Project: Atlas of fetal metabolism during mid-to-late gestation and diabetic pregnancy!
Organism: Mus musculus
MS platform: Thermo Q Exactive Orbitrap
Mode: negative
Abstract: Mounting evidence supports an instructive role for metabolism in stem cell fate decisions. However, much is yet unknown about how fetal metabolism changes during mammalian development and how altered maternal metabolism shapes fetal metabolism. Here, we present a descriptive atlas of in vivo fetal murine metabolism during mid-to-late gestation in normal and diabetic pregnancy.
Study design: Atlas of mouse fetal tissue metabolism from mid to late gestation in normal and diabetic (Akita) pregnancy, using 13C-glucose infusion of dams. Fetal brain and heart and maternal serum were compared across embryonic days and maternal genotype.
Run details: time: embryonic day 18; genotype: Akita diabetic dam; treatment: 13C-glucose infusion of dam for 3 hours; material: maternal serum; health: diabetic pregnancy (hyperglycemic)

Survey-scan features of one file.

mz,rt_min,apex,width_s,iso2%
267.9609,10.72,4.7e4,32,-
422.0038,10.72,4.7e4,19,-
84.0201,10.72,4.4e4,13,-
111.0202,10.72,4.0e4,22,-
216.0188,10.72,3.7e4,16,-
224.0815,10.72,3.7e4,209,-
374.9579,10.72,3.6e4,26,-
110.9760,10.72,3.6e4,19,-
112.9840,10.72,3.5e4,383,-
110.9947,10.72,3.5e4,23,-
407.0034,10.72,3.3e4,22,-
423.0075,10.72,2.9e4,16,-
408.0079,10.72,2.8e4,38,-
94.9544,10.72,2.5e4,78,-
185.1534,10.72,2.1e4,58,-
135.9434,10.72,2.1e4,69,-
146.9857,10.72,1.6e4,78,-
191.0908,10.77,4.3e5,16,-
191.0853,10.77,4.3e5,16,-
406.0303,10.77,4.1e5,19,-
407.0334,10.77,2.9e5,19,-
191.9517,10.77,2.2e5,22,-
264.9509,10.77,1.8e5,36,-
189.1235,10.77,1.5e5,22,-
191.0379,10.77,1.4e5,19,-
193.0558,10.77,1.2e5,19,-
182.9712,10.77,9.2e4,360,-
421.0008,10.77,8.2e4,22,-
503.0045,10.77,7.0e4,19,44
402.1056,10.77,6.4e4,26,-
95.0046,10.77,6.3e4,13,-
619.0356,10.77,5.4e4,19,-
620.0383,10.77,5.2e4,19,54
184.9665,10.77,5.2e4,16,-
193.9567,10.77,4.9e4,10,-
205.0334,10.77,4.8e4,13,-
250.9853,10.77,4.5e4,23,-
330.9512,10.77,3.9e4,26,-
185.0279,10.77,3.8e4,48,-
312.9413,10.77,3.1e4,26,-
290.9502,10.77,2.6e4,13,-
156.1013,10.77,2.4e4,370,-
141.0177,10.77,1.6e4,315,-
192.0525,10.82,2.0e5,23,-
313.0636,10.82,9.0e4,32,-
427.0080,10.82,7.4e4,29,-
235.0444,10.82,3.2e4,13,-
411.0410,10.82,2.6e4,20,-
429.0151,10.82,2.5e4,30,-
616.1134,10.82,1.7e4,20,-
131.0810,10.88,2.6e5,27,-
332.9495,10.88,4.4e4,36,-
169.0106,10.88,3.9e4,36,-
216.0104,10.88,2.5e4,27,-
213.0771,10.88,2.4e4,315,-
430.9259,10.88,2.2e4,20,-
213.0002,10.93,4.7e5,43,16
310.9772,10.93,2.0e5,33,13
246.9905,10.93,4.9e4,27,-
408.9553,10.93,3.7e4,33,-
428.0119,10.93,3.6e4,30,-
524.9855,10.93,3.6e4,20,-
448.9901,10.93,2.4e4,24,-
241.2162,10.93,1.8e4,305,-
500.0822,10.93,1.7e4,20,-
229.9777,10.93,1.6e4,24,-
228.9741,10.99,5.4e4,43,-
251.0403,10.99,4.9e4,31,-
250.9562,10.99,2.9e4,38,-
348.9328,10.99,1.8e4,34,-
184.9263,10.99,1.6e4,49,-
230.9851,10.99,1.6e4,312,-
234.9824,11.04,1.3e5,59,13
332.9591,11.04,8.0e4,37,-
94.9914,11.04,5.1e4,46,-
424.0879,11.04,2.9e4,37,-
94.9894,11.04,2.6e4,69,-
183.0290,11.10,1.2e5,52,-
182.9558,11.10,8.8e4,27,-
182.9294,11.10,5.6e4,42,-
176.9345,11.10,3.4e4,92,-
274.9752,11.10,3.2e4,55,-
238.1073,11.10,2.4e4,312,-
376.0981,11.10,1.8e4,20,-
354.9410,11.10,1.7e4,52,-
191.9530,11.10,1.6e4,24,-
101.0592,11.16,3.8e5,267,-
187.1190,11.16,3.0e4,28,-
261.0064,11.22,2.2e4,21,-
159.1123,11.27,1.3e5,25,-
279.0715,11.27,7.2e4,25,-
386.0318,11.27,4.9e4,25,-
199.1048,11.27,4.0e4,21,-
182.9795,11.27,2.7e4,37,-
243.0951,11.27,2.6e4,25,-
301.0533,11.27,2.2e4,25,-
129.9987,11.27,2.0e4,244,-
254.9121,11.27,1.9e4,83,-
265.0772,11.27,1.8e4,25,-
242.8714,11.33,1.5e4,21,-
216.9174,11.39,5.6e4,52,-
162.8918,11.39,3.7e4,28,-
240.8695,11.39,3.2e4,28,-
238.8688,11.39,2.6e4,28,-
160.8910,11.39,2.5e4,24,-
237.8698,11.39,2.5e4,25,-
159.8924,11.39,2.4e4,28,-
234.8707,11.39,2.2e4,28,-
156.8933,11.39,2.0e4,32,-
164.8939,11.39,1.7e4,25,-
129.0177,11.45,3.1e5,21,-
248.0223,11.45,1.1e5,25,-
158.9328,11.45,3.5e4,49,-
184.8944,11.45,3.5e4,49,-
171.0762,11.45,2.5e4,302,-
238.8995,11.45,2.2e4,42,-
194.9899,11.45,1.5e4,18,-
161.8925,11.45,1.5e4,28,-
184.9342,11.51,4.1e4,14,-
204.0319,11.51,3.1e4,28,-
240.8885,11.51,1.8e4,42,-
236.9202,11.51,1.7e4,39,-
272.0176,11.51,1.6e4,35,-
270.0044,11.51,1.6e4,14,-
214.9383,11.51,1.6e4,38,-
158.9424,11.56,1.1e5,49,-
118.9499,11.56,1.0e5,56,-
188.9379,11.56,9.8e4,42,-
136.9605,11.56,5.8e4,52,-
182.9386,11.56,5.1e4,21,-
196.9273,11.56,3.9e4,52,-
206.9485,11.56,3.6e4,46,-
286.0119,11.56,3.3e4,49,-
180.9508,11.56,2.7e4,56,-
174.9162,11.56,2.2e4,49,-
238.9091,11.56,2.0e4,45,-
260.8912,11.56,1.9e4,32,-
290.0281,11.56,1.9e4,32,-
254.9178,11.56,1.8e4,32,-
134.9714,11.56,1.8e4,49,-
194.9387,11.56,1.7e4,55,-
244.9046,11.56,1.7e4,28,-
264.9072,11.56,1.7e4,28,-
224.9051,11.56,1.5e4,35,-
140.9765,11.63,6.1e4,49,-
224.9144,11.63,5.5e4,42,-
204.9117,11.63,4.6e4,42,-
228.9306,11.63,4.4e4,32,-
320.8940,11.63,2.5e4,28,-
300.9014,11.63,1.8e4,35,-
260.9277,11.63,1.5e4,21,-
231.9909,11.69,2.3e5,31,-
184.9663,11.69,8.9e4,63,-
250.9466,11.69,4.2e4,49,-
394.0762,11.69,1.6e4,25,-
485.1964,11.69,1.5e4,28,-
299.9121,11.69,1.5e4,25,-
312.0097,11.69,1.5e4,32,-
153.0653,11.74,1.0e5,38,-
323.1446,11.74,4.9e4,31,-
135.0548,11.74,2.5e4,38,-
327.0303,11.74,2.2e4,37,-
182.8988,11.80,9.1e4,14,-
287.0379,11.80,7.6e4,37,-
381.0874,11.80,3.6e4,24,-
276.8939,11.80,1.7e4,62,-
303.0117,11.80,1.6e4,34,-
246.9907,11.86,1.3e5,24,-
291.0540,11.86,7.4e4,37,-
145.0519,11.86,6.4e4,20,-
265.0470,11.86,3.2e4,24,-
455.1254,11.86,2.9e4,30,-
314.9040,11.86,1.7e4,59,-
196.8931,11.86,1.6e4,41,-
353.1768,11.92,2.0e5,20,-
251.0614,11.92,1.4e5,34,-
174.9454,11.92,1.2e5,82,-
419.1483,11.92,9.5e4,27,-
194.9449,11.92,7.9e4,89,-
385.0147,11.92,6.9e4,27,-
245.0534,11.92,6.1e4,27,-
601.2295,11.92,3.6e4,20,-
165.0628,11.92,3.1e4,24,-
359.1057,11.92,3.1e4,24,-
143.0809,11.92,2.6e4,30,-
94.9689,11.92,2.4e4,58,-
305.0615,11.92,2.2e4,35,-
338.8852,11.92,2.0e4,55,-
428.9945,11.92,1.8e4,27,-
336.8861,11.92,1.6e4,31,-
285.0150,11.92,1.5e4,20,-
116.9269,11.97,4.7e5,77,-
319.0621,11.97,4.5e5,30,-
237.1233,11.97,3.5e5,373,-
229.0793,11.97,3.2e5,30,-
169.0967,11.97,2.4e5,61,-
194.9044,11.97,2.1e5,91,-
433.1429,11.97,1.9e5,24,-
145.0776,11.97,1.9e5,20,-
291.2028,11.97,1.8e5,20,-
145.0493,11.97,1.7e5,20,-
145.1423,11.97,1.7e5,17,-
243.0740,11.97,1.6e5,24,-
241.0850,11.97,1.3e5,30,-
183.0273,11.97,1.2e5,24,-
145.0919,11.97,1.1e5,17,-
145.0907,11.97,1.1e5,20,-
146.0938,11.97,9.7e4,20,-
216.9270,11.97,9.6e4,76,-
481.2710,11.97,9.0e4,20,-
269.0721,11.97,8.7e4,30,-
345.0582,11.97,8.6e4,30,-
397.1663,11.97,8.2e4,20,-
308.0562,11.97,8.2e4,86,-
334.1405,11.97,7.5e4,30,-
356.1847,11.97,7.4e4,24,-
281.0299,11.97,7.1e4,27,-
329.1583,11.97,7.1e4,20,-
154.0605,11.97,6.3e4,44,-
351.1815,11.97,6.0e4,27,-
145.1199,11.97,5.9e4,14,-
423.0355,11.97,5.3e4,24,-
267.0356,11.97,4.8e4,34,-
145.0889,11.97,4.8e4,17,-
117.9271,11.97,4.7e4,74,-
343.0329,11.97,4.6e4,27,-
145.1078,11.97,4.1e4,14,-
447.0063,11.97,4.1e4,34,-
356.8966,11.97,4.0e4,51,-
413.1391,11.97,3.9e4,24,-
199.0683,11.97,3.8e4,27,-
120.0109,11.97,3.6e4,246,-
325.1605,11.97,3.5e4,27,-
425.0241,11.97,3.4e4,27,-
479.2757,11.97,3.3e4,20,-
195.0498,11.97,3.3e4,64,-
327.0480,11.97,3.3e4,27,-
521.2631,11.97,3.3e4,20,-
201.0632,11.97,3.2e4,30,-
115.9191,11.97,3.1e4,30,-
476.1431,11.97,3.1e4,30,-
435.1220,11.97,2.9e4,24,-
591.1223,11.97,2.9e4,20,-
252.9232,11.97,2.8e4,37,-
369.1506,11.97,2.6e4,17,-
245.0223,11.97,2.4e4,24,-
270.0068,11.97,2.4e4,20,-
524.9832,11.97,2.4e4,30,-
457.0179,11.97,2.3e4,37,-
114.9325,11.97,2.2e4,61,-
181.0576,11.97,2.2e4,27,-
198.9161,11.97,2.2e4,76,-
397.0391,11.97,2.0e4,34,-
497.2452,11.97,2.0e4,14,-
595.0935,11.97,1.9e4,20,-
545.2469,11.97,1.8e4,17,-
188.0916,11.97,1.8e4,67,-
285.0919,11.97,1.8e4,16,-
417.1533,11.97,1.7e4,27,-
156.0652,11.97,1.6e4,319,-
377.1605,11.97,1.6e4,20,-
184.0597,11.97,1.6e4,277,-
440.8702,11.97,1.5e4,123,-
182.9870,12.03,1.1e5,79,-
145.1143,12.03,1.0e5,16,-
94.9914,12.03,8.7e4,62,-
278.9195,12.03,6.0e4,41,-
427.0065,12.03,5.5e4,34,-
182.9957,12.03,4.6e4,24,-
320.0615,12.03,4.4e4,34,-
145.0725,12.03,3.9e4,17,-
449.1170,12.03,3.5e4,24,-
118.0493,12.03,3.4e4,260,-
293.1749,12.03,3.3e4,370,-
445.0171,12.03,3.2e4,27,-
321.0583,12.03,2.7e4,30,-
260.9090,12.03,2.2e4,176,-
367.0402,12.03,2.2e4,30,-
381.2014,12.03,2.0e4,199,-
258.9906,12.03,1.9e4,20,-
504.9845,12.03,1.9e4,27,-
615.0929,12.03,1.8e4,24,-
301.0641,12.03,1.8e4,37,-
513.1449,12.03,1.7e4,14,-
344.0619,12.03,1.7e4,34,-
553.1014,12.03,1.7e4,24,-
182.9543,12.09,9.2e4,305,-
223.0867,12.09,4.4e4,40,-
349.0299,12.09,3.0e4,30,-
171.0650,12.09,2.3e4,328,-
351.0183,12.09,2.0e4,27,-
307.0278,12.09,1.9e4,34,-
145.0757,12.14,2.8e4,37,-
466.9989,12.14,2.5e4,41,-
357.0256,12.14,2.0e4,37,-
389.0222,12.14,1.8e4,37,-
200.9408,12.19,2.7e4,281,-
191.0272,12.19,2.7e4,30,-
272.9913,12.25,3.4e4,33,-
363.1724,12.31,7.0e4,23,-
173.0765,12.31,5.3e4,10,-
319.2085,12.31,4.3e4,23,-
461.1490,12.31,2.6e4,23,-
182.9983,12.31,2.6e4,55,-
439.1668,12.31,2.3e4,23,-
391.0392,12.31,1.9e4,34,-
447.1542,12.31,1.9e4,30,-
341.1903,12.36,2.7e5,30,-
493.3194,12.36,3.9e4,20,-
173.0934,12.36,3.3e4,27,-
357.1643,12.36,2.0e4,20,-
309.0358,12.36,1.9e4,34,-
521.3253,12.42,4.0e5,20,5
271.0803,12.42,2.3e5,37,-
293.0621,12.42,1.8e5,44,-
182.9900,12.42,1.3e5,127,-
445.1912,12.42,1.2e5,27,-
384.1907,12.42,1.1e5,37,-
373.0643,12.42,9.4e4,34,-
173.1628,12.42,8.7e4,20,-
156.0763,12.42,8.1e4,27,-
467.1729,12.42,7.5e4,27,-
173.0802,12.42,7.2e4,27,-
695.4367,12.42,6.9e4,20,-
173.0966,12.42,5.9e4,24,-
173.1105,12.42,5.8e4,30,-
667.4307,12.42,5.8e4,20,-
355.0539,12.42,5.3e4,37,-
619.3021,12.42,5.1e4,20,-
184.9873,12.42,4.6e4,148,-
195.9043,12.42,3.2e4,91,-
558.3012,12.42,3.1e4,24,-
173.0720,12.42,2.5e4,27,-
273.0597,12.42,2.2e4,37,-
104.9985,12.42,2.2e4,151,-
537.2828,12.42,2.1e4,20,-
250.1438,12.42,2.1e4,322,-
453.0295,12.42,2.0e4,40,-
347.0680,12.42,1.8e4,37,-
173.1165,12.42,1.6e4,71,-
547.1749,12.42,1.5e4,24,-
391.1785,12.48,1.3e5,30,-
174.1004,12.48,1.3e5,30,-
178.0583,12.48,1.2e5,37,-
543.3072,12.48,1.1e5,20,-
257.0857,12.48,1.1e5,37,-
211.0588,12.48,8.1e4,37,-
565.2891,12.48,5.8e4,20,-
451.0414,12.48,5.5e4,44,-
385.1705,12.48,5.1e4,24,-
362.1466,12.48,4.3e4,44,-
489.1548,12.48,3.5e4,27,-
717.4186,12.48,3.4e4,13,-
251.0931,12.48,3.1e4,34,-
583.3253,12.48,2.9e4,17,-
407.1515,12.48,2.5e4,27,-
94.9890,12.48,2.4e4,158,-
641.2846,12.48,2.4e4,20,-
372.0680,12.48,2.0e4,37,-
387.1118,12.48,1.9e4,30,-
529.1643,12.48,1.7e4,24,-
235.0776,12.53,1.5e5,47,-
173.0430,12.53,7.4e4,30,-
377.0357,12.53,2.7e4,47,-
580.2832,12.53,1.9e4,24,-
485.0241,12.53,1.9e4,37,-
435.1676,12.53,1.7e4,24,-
182.8966,12.58,1.2e5,24,-
173.1650,12.58,3.3e4,27,-
475.1601,12.58,3.1e4,27,-
295.0414,12.58,2.6e4,47,-
407.0470,12.58,2.1e4,40,-
476.9943,12.58,2.0e4,44,-
317.0232,12.58,1.8e4,40,-
395.0460,12.58,1.7e4,40,-
329.0701,12.58,1.5e4,30,-
173.1360,12.58,1.5e4,27,-
279.0676,12.64,9.9e4,47,-
455.0127,12.64,3.6e4,44,-
251.0518,12.64,2.3e4,40,-
475.0120,12.64,1.7e4,44,-
321.0837,12.64,1.6e4,34,-
182.9559,12.70,9.0e4,130,-
301.0494,12.70,6.4e4,54,-
315.0440,12.70,4.3e4,47,-
380.9041,12.76,2.8e4,119,-
191.0898,12.76,1.6e4,75,-
317.8725,12.81,2.5e4,34,-
187.1186,12.87,2.5e5,27,-
199.9525,12.87,2.8e4,133,-
277.9302,12.87,2.3e4,128,-
383.2123,12.87,1.7e4,20,-
182.8961,12.92,9.2e4,17,-
138.9860,12.92,4.9e4,137,-
209.1005,12.92,4.1e4,30,-
164.9824,12.92,4.0e4,89,-
160.9680,12.92,2.4e4,151,-
196.9745,12.92,1.9e4,20,-
112.9357,12.98,2.8e5,24,-
198.9529,12.98,2.1e5,162,-
